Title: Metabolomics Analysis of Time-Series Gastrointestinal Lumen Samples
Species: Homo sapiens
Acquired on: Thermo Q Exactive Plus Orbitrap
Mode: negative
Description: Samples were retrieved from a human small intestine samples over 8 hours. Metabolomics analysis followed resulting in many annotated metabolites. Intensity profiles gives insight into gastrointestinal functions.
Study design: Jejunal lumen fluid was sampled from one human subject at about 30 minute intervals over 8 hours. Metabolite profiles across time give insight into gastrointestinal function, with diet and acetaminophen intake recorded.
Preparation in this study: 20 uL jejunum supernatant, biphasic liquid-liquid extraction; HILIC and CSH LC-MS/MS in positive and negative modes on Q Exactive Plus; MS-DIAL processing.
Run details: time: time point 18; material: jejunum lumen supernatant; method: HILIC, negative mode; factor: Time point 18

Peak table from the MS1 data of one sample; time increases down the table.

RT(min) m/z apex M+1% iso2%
0.05 94.9233 2.7e5 - -
0.05 85.0026 1.1e5 - -
0.06 132.8660 4.5e5 - -
0.09 132.8660 4.9e5 - -
0.09 144.9216 4.6e5 - -
0.09 102.9551 1.1e5 - -
0.09 116.9267 3.8e5 - -
0.10 119.9452 1.6e5 - -
0.10 96.9583 8.0e4 - -
0.12 75.0071 7.7e4 - -
0.12 61.9867 6.1e5 - -
0.12 119.9452 1.5e5 - -
0.15 132.8660 5.0e5 - -
0.15 94.9233 2.9e5 - -
0.15 65.0129 2.3e5 - -
0.15 144.9217 4.7e5 - -
0.16 119.9452 1.5e5 - -
0.17 94.9233 2.8e5 - -
0.18 132.8661 4.6e5 - -
0.18 144.9217 4.7e5 - -
0.20 89.0227 4.2e5 - -
0.20 134.8931 9.4e4 - -
0.20 75.0071 7.8e4 - -
0.21 132.8660 4.5e5 - -
0.21 119.9452 1.6e5 - -
0.21 98.9374 7.3e4 - -
0.21 61.9867 6.1e5 - -
0.21 94.9233 2.7e5 - -
0.22 102.9551 1.1e5 - -
0.22 101.9322 1.7e5 - -
0.22 134.8928 1.1e5 - -
0.22 94.9233 2.7e5 - -
0.23 132.8660 4.3e5 - -
0.23 84.0074 2.1e5 4 -
0.23 96.9584 1.3e5 - -
0.24 65.0129 2.8e5 4 -
0.24 98.9374 7.7e4 - -
0.26 132.8661 4.6e5 - -
0.26 94.9233 2.9e5 - -
0.26 134.8928 1.1e5 - -
0.26 85.0026 1.0e5 - -
0.27 61.9867 6.2e5 - -
0.28 102.9551 1.2e5 - -
0.29 94.9233 2.8e5 - -
0.30 101.9322 1.6e5 - -
0.30 112.9838 4.9e5 - -
0.30 102.9551 1.1e5 - -
0.30 96.9584 9.6e4 - -
0.31 134.8928 1.1e5 - -
0.31 61.9867 6.2e5 - -
0.31 75.0071 8.3e4 - -
0.33 119.9452 1.8e5 - -
0.34 85.0026 9.4e4 - -
0.34 132.8661 4.5e5 - -
0.35 89.0227 4.1e5 - -
0.35 101.9320 1.8e5 - -
0.37 94.9233 2.9e5 - -
0.37 102.9551 1.2e5 - -
0.38 75.0071 7.7e4 - -
0.38 98.9374 7.2e4 - -
0.38 61.9867 6.4e5 - -
0.38 134.8929 1.1e5 - -
0.39 84.0074 2.6e5 - -
0.40 85.0026 1.0e5 - -
0.40 101.9320 1.8e5 - -
0.40 119.9452 1.6e5 - -
0.40 134.8928 1.3e5 - -
0.41 65.0129 2.4e5 - -
0.42 92.9263 4.6e5 - -
0.42 85.0026 1.2e5 - -
0.42 99.9240 7.4e4 - -
0.42 132.8661 4.3e5 - -
0.43 65.0129 2.7e5 - -
0.43 119.9452 1.6e5 - -
0.45 101.9322 1.7e5 - -
0.45 134.8928 1.2e5 - -
0.46 98.9374 7.5e4 - -
0.47 144.9217 4.8e5 - -
0.48 132.8661 4.5e5 - -
0.49 102.9551 1.2e5 - -
0.50 65.0129 2.7e5 - -
0.50 98.9374 7.3e4 - -
0.50 121.0277 7.2e4 - -
0.51 132.8661 4.4e5 - -
0.52 134.8929 1.2e5 - -
0.53 65.0129 2.4e5 - -
0.53 61.9867 6.3e5 - -
0.53 119.9452 1.7e5 - -
0.54 84.0074 2.2e5 - -
0.55 89.0227 4.1e5 - -
0.55 94.9233 3.0e5 - -
0.56 132.8661 4.4e5 - -
0.56 98.9374 8.1e4 - -
0.57 65.0129 2.4e5 - -
0.57 85.0026 1.1e5 - -
0.58 132.8661 4.3e5 - -
0.58 89.0227 4.3e5 - -
0.59 65.0129 2.3e5 - -
0.59 119.9452 1.5e5 - -
0.60 116.0237 1.2e5 - -
0.61 112.9839 4.9e5 - -
0.61 94.9233 3.1e5 - -
0.61 98.9374 7.9e4 - -
0.62 65.0129 2.5e5 - -
0.63 84.0074 2.7e5 - -
0.63 85.0026 1.1e5 - -
0.63 132.8661 4.1e5 - -
0.63 96.9584 1.5e5 - -
0.63 134.8928 1.4e5 - -
0.64 101.9322 1.7e5 - -
0.66 89.0227 4.2e5 - -
0.67 144.9217 5.1e5 - -
0.67 94.9234 3.1e5 - -
0.68 132.8661 4.3e5 - -
0.68 101.9320 2.0e5 - -
0.68 98.9374 7.9e4 - -
0.68 102.9551 1.1e5 - -
0.70 61.9867 6.4e5 - -
0.70 89.0227 4.1e5 - -
0.71 119.9452 1.7e5 - -
0.72 134.8929 1.2e5 - -
0.72 101.9320 1.9e5 - -
0.72 75.0071 8.0e4 - -
0.73 65.0129 2.7e5 - -
0.74 61.9867 6.5e5 - -
0.74 89.0227 4.1e5 - -
0.75 98.9374 8.2e4 - -
0.75 132.8661 4.1e5 - -
0.78 132.8661 3.9e5 - -
0.78 119.9452 1.7e5 - -
0.78 96.9584 1.1e5 - -
0.78 134.8928 1.2e5 - -
0.79 61.9867 6.5e5 - -
0.79 84.0074 2.1e5 - -
0.79 119.9452 1.6e5 - -
0.80 94.9234 3.1e5 - -
0.80 65.0129 2.6e5 - -
0.80 96.9584 1.6e5 - -
0.80 102.9551 1.2e5 - -
0.80 134.8929 1.2e5 - -
0.81 141.0190 1.4e5 - -
0.81 85.0027 1.1e5 - -
0.82 118.0029 1.2e5 - -
0.82 65.0129 2.4e5 - -
0.82 109.9978 9.5e4 - -
0.82 298.9416 7.7e4 - -
0.84 116.0237 1.6e5 - -
0.84 105.9587 1.2e5 - -
0.84 90.0081 5.7e5 4 -
0.84 132.8661 4.1e5 - -
0.84 119.9452 1.7e5 - -
0.85 121.0277 7.9e4 - -
0.86 89.0227 3.9e5 - -
0.86 87.0018 3.5e5 - -
0.86 86.0054 8.1e4 - -
0.86 98.9473 6.4e5 - -
0.86 100.9443 2.1e5 - -
0.86 134.8929 1.2e5 - -
0.87 489.2755 5.4e5 29 5
0.88 101.9321 2.0e5 - -
0.89 132.0186 1.5e5 5 -
0.89 144.9217 4.9e5 - -
0.89 61.9867 6.1e5 - -
0.89 112.9839 4.7e5 - -
0.89 84.0074 2.1e5 6 -
0.89 203.0004 1.4e5 8 -
0.90 89.0227 4.0e5 - -
0.91 301.9967 2.6e5 7 -
0.91 259.0269 1.5e5 9 -
0.91 61.9867 6.1e5 - -
0.91 94.9233 2.8e5 - -
0.91 101.9320 2.0e5 - -
0.92 94.0030 6.2e5 3 -
0.92 245.0112 1.2e5 9 -
0.92 98.9540 4.5e5 - -
0.93 277.0196 1.6e5 11 22
0.94 132.8661 4.3e5 - -
0.94 229.0162 1.2e5 12 -
0.95 89.0227 4.3e5 - -
0.95 261.0062 1.3e5 10 11
0.95 287.0581 2.2e5 13 -
0.96 94.9233 1.9e5 - -
0.96 93.0077 4.5e5 5 -
0.96 218.9954 2.0e5 9 -
0.96 437.0528 8.0e4 - -
0.98 270.9906 3.5e5 13 -
0.98 119.9452 1.1e5 - -
0.98 244.0271 8.8e4 - -
0.98 204.9797 5.5e5 7 5
0.98 101.9320 2.2e5 - -
0.98 102.9551 9.1e4 - -
0.98 123.0432 8.2e4 - -
0.98 362.9680 8.1e4 - -
0.99 259.0269 4.2e5 10 4
0.99 318.9782 9.3e4 - -
0.99 84.0074 2.0e5 - -
1.00 215.0368 4.0e5 8 5
1.00 109.0276 3.7e5 7 -
1.00 246.9436 1.7e5 - -
1.00 189.9841 9.7e4 - -
1.00 424.0359 9.3e4 - -
1.00 228.9799 9.2e4 - -
1.00 79.9557 9.0e4 - -
1.00 400.9599 8.1e4 - -
1.00 473.2804 9.9e4 31 -
1.01 144.9217 5.1e5 - -
1.01 65.0128 4.3e5 3 -
1.01 163.0245 2.9e5 6 -
1.01 89.0227 4.4e5 - -
1.01 65.0129 4.0e5 4 -
1.01 273.0062 2.1e5 12 -
1.01 194.9588 1.5e5 - -
1.02 350.0687 9.7e4 - -
1.02 92.9263 2.8e5 - -
1.02 94.9233 1.7e5 - -
1.02 290.9956 9.9e4 - -
1.02 283.0269 7.6e4 14 -
1.03 116.0237 3.1e5 6 -
1.03 230.9955 2.7e5 10 -
1.03 206.9954 1.9e5 - -
1.03 140.0237 8.9e4 - -
1.04 130.0393 2.6e5 9 -
1.04 246.9905 9.8e4 - -
1.04 118.0393 9.8e4 - -
1.04 142.0393 9.8e4 - -
1.04 270.9906 9.2e4 - -
1.04 112.9839 6.2e5 - -
1.04 91.0285 6.0e5 5 -
1.04 116.9268 4.0e5 - -
1.04 216.9797 1.1e5 - -
1.04 340.0844 9.1e4 - -
1.04 383.1877 8.6e4 - -
1.04 144.0550 7.8e4 - -
1.05 378.0999 5.3e5 21 4
1.05 132.8661 4.6e5 - -
1.05 239.0583 3.2e5 - -
1.05 242.1748 3.2e5 17 -
1.05 164.0448 1.8e5 - -
1.05 134.8928 1.7e5 - -
1.05 165.0176 1.7e5 11 -
1.05 239.1275 1.6e5 12 -
1.05 223.0269 8.5e4 - -
1.05 240.9799 7.5e4 - -
1.05 421.2248 1.3e5 - -
1.05 355.1567 1.0e5 - -
1.05 138.9858 9.5e4 - -
1.06 212.0008 5.5e5 - -
1.06 121.0390 2.8e5 8 -
1.06 215.0005 1.7e5 - -
1.06 356.1158 1.1e5 - -
1.06 223.1325 8.7e4 - -
1.07 101.9320 2.5e5 - -
1.07 107.0483 1.8e5 - -
1.07 357.1823 9.3e4 22 21
1.07 186.9596 8.4e4 - -
1.08 321.2089 1.2e5 - -
1.08 367.2109 1.1e5 24 -
1.08 98.9374 1.1e5 - -
1.08 107.0233 2.6e5 - -
1.08 224.9697 9.4e4 - -
1.09 144.9217 5.3e5 - -
1.09 307.1935 2.7e5 15 -
1.09 351.2196 1.1e5 - -
1.09 197.8064 9.1e4 - -
1.09 85.0027 8.9e4 - -
1.10 385.1673 2.5e5 25 -
1.10 244.9643 2.2e5 9 27
1.10 107.0483 2.1e5 - -
1.10 134.8929 2.1e5 - -
1.10 135.9692 1.7e5 - -
1.10 397.0014 1.4e5 - -
1.10 420.0775 1.3e5 - -
1.10 79.9557 1.3e5 - -
1.10 254.9932 1.0e5 - -
1.10 188.0048 8.7e4 - -
1.10 267.1127 8.3e4 - -
1.10 258.0064 8.0e4 - -
1.10 337.2039 2.0e5 17 -
1.10 148.0751 1.9e5 12 -
1.10 285.1233 8.3e4 11 -
1.10 93.0327 7.4e4 - -
1.11 211.0961 5.7e5 14 -
1.11 239.0912 2.4e5 15 -
1.11 365.0892 1.9e5 18 29
1.11 201.0654 1.2e5 - -
1.11 134.0342 9.4e4 - -
1.11 279.1622 4.8e5 13 -
1.11 323.1882 1.4e5 - -
1.12 116.9268 3.4e5 - -
1.12 215.9959 1.8e5 - -
1.12 197.0593 1.8e5 - -
1.12 136.0499 8.6e4 - -
1.13 222.9359 6.5e5 4 -
1.13 271.0270 4.9e5 11 3
1.13 309.1727 3.0e5 17 -
1.13 138.0179 2.5e5 7 -
1.13 109.0390 2.2e5 6 -
1.13 95.0233 1.2e5 - -
1.13 92.0237 1.0e5 - -
1.13 395.2454 8.1e4 - -
1.14 122.0342 1.4e5 - -
1.14 106.0393 1.6e5 - -
1.14 231.8603 1.1e5 - -
1.14 201.8750 7.6e4 - -
1.14 253.1433 7.4e4 15 -
1.14 346.1112 7.2e4 - -
1.15 138.9389 6.5e5 2 10
1.15 287.8348 4.9e5 5 14
1.15 158.8993 4.1e5 6 4
1.15 357.1362 4.0e5 18 -
1.15 229.8595 2.1e5 - -
1.15 155.9048 1.8e5 - -
1.15 244.9079 1.7e5 - -
1.15 381.2300 1.3e5 18 -
1.15 293.0477 1.1e5 15 -
1.15 200.8795 1.1e5 - -
1.15 182.8729 8.4e4 - -
1.15 228.8626 8.1e4 - -
1.16 465.3023 2.6e5 29 -
1.16 367.2142 8.6e4 16 -
1.17 92.0237 1.2e5 - -
1.17 115.9326 1.2e5 - -
1.17 329.0839 1.2e5 21 -
1.18 155.8724 3.4e5 - -
1.18 157.8704 2.0e5 - -
1.18 353.1989 1.8e5 18 -
1.18 121.9114 7.8e4 - -
1.19 293.1746 5.4e5 18 -
1.19 92.9263 2.3e5 - -
1.19 171.1010 1.9e5 11 -
1.19 190.9640 1.0e5 - -
1.19 329.1511 9.8e4 24 28
1.19 233.0112 7.3e4 - -
1.19 89.0227 4.2e5 - -
1.19 203.9957 3.6e5 6 -
1.19 203.0005 2.8e5 9 7
1.19 119.9452 8.8e4 - -
1.19 102.9551 7.4e4 - -
1.20 144.9217 5.0e5 - -
1.20 112.9839 4.4e5 - -
1.20 132.8661 3.4e5 - -
1.20 94.9234 1.7e5 - -
1.20 92.9263 2.5e5 - -
1.21 211.0961 4.1e5 11 -
1.21 321.0424 8.5e4 19 -
1.22 329.1049 3.7e5 15 4
1.22 107.0234 1.6e5 - -
1.22 270.1700 7.5e4 - -
1.22 375.2403 3.0e5 20 36
1.22 213.0138 2.3e5 - -
1.22 402.2592 1.0e5 22 -
1.22 108.0199 9.8e4 - -
1.22 192.9796 9.6e4 - -
1.22 115.0383 8.6e4 - -
1.22 303.0531 7.3e4 - -
1.23 247.0269 3.9e5 9 4
1.23 397.2241 1.1e5 17 -
1.23 89.0227 4.0e5 - -
1.23 167.0333 1.5e5 8 -
1.23 209.0839 1.5e5 8 -
1.23 315.2526 9.7e4 19 -
1.24 267.1591 1.4e5 20 -
1.24 230.9956 1.3e5 13 -
1.24 116.9191 1.3e5 - -
1.24 315.1353 8.5e4 19 -
1.24 196.0236 8.6e4 - -
1.25 132.8661 3.7e5 - -
1.25 197.8064 8.0e4 - -
1.25 162.0541 8.2e4 - -
1.25 299.9702 7.6e4 - -
1.25 102.9551 7.4e4 - -
1.26 261.0063 2.0e5 9 -
1.27 144.9217 5.3e5 - -
1.27 366.1000 1.2e5 20 -
1.27 84.0074 4.9e5 3 -
1.27 112.9839 4.8e5 3 -
1.27 92.9263 2.5e5 - -
1.27 134.8929 1.2e5 - -
1.27 246.9906 8.0e4 - -
1.28 167.8350 4.4e5 - -
1.28 132.8661 4.1e5 - -
1.28 171.8299 2.6e5 - -
1.28 99.0434 2.5e5 5 -
1.28 203.0005 2.1e5 - -
1.28 94.9234 1.7e5 - -
1.28 371.2422 1.3e5 23 -
1.28 116.9191 1.2e5 - -
1.28 99.9240 7.5e4 - -
1.28 61.9867 6.0e5 - -
1.28 116.9268 3.9e5 - -
1.28 134.8634 2.7e5 - -
1.28 185.0804 1.7e5 13 -
1.28 96.9584 1.5e5 - -
1.28 258.0066 8.6e4 24 -
1.28 213.8783 8.4e4 - -
1.28 255.8210 7.2e4 - -
1.28 257.8180 7.1e4 - -
1.29 169.8324 5.2e5 - -
1.29 89.0227 4.0e5 - -
1.29 253.0164 2.8e5 9 -
